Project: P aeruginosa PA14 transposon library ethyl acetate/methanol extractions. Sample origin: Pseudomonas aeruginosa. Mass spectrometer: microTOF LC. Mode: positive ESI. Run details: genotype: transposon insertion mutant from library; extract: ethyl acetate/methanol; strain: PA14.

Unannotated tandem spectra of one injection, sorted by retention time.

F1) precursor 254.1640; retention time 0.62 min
98.058=15; 110.070=3; 125.072=13; 132.048=4; 167.117=28
168.116=4; 194.124=9; 195.114=100; 196.113=9; 254.165=10

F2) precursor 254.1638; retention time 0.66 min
98.066=5; 108.080=4; 122.098=4; 125.069=12; 126.074=4
167.119=23; 194.126=20; 195.113=100; 196.115=17; 237.138=4

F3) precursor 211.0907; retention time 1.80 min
112.025=9; 140.046=8; 168.067=88; 179.062=8; 183.093=30
184.093=13; 194.077=8; 196.064=52; 197.069=19; 211.087=100

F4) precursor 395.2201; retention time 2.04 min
110.072=78; 155.093=72; 217.117=68; 221.102=21; 236.121=18
249.100=36; 250.105=13; 266.124=100; 267.131=24; 363.177=16

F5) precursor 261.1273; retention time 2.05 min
70.066=19; 91.052=25; 98.059=31; 107.048=100; 119.050=21
136.080=28; 154.072=65; 155.079=39; 156.077=17; 175.059=15

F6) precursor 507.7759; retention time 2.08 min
110.070=46; 217.117=100; 235.113=24; 246.122=37; 266.124=36
314.171=50; 345.169=26; 346.159=44; 363.177=40; 474.207=32

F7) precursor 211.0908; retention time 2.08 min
154.071=11; 168.069=100; 169.069=10; 179.062=14; 180.062=10
183.087=42; 184.095=9; 196.062=51; 197.071=64; 198.082=9

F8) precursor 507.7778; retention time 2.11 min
110.071=23; 217.118=100; 266.124=24; 314.172=52; 345.166=16
346.152=15; 363.178=29; 473.225=15; 474.210=29; 491.237=16

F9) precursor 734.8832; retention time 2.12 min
213.121=23; 215.142=100; 217.120=37; 244.125=14; 296.164=19
313.171=14; 314.171=77; 315.176=15; 342.678=13; 363.181=14

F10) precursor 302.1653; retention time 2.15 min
70.064=60; 72.078=19; 130.051=33; 136.074=25; 147.077=27
169.132=100; 197.128=51; 227.102=29; 233.128=76; 244.131=45

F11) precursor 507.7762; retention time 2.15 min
110.075=21; 155.089=26; 195.105=21; 197.127=19; 213.130=19
217.118=100; 244.135=17; 314.170=32; 346.144=23; 363.186=17

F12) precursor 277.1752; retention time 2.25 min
70.064=72; 86.096=30; 115.088=22; 137.069=22; 169.133=79
183.151=100; 197.127=20; 211.143=67; 227.104=41; 244.130=21
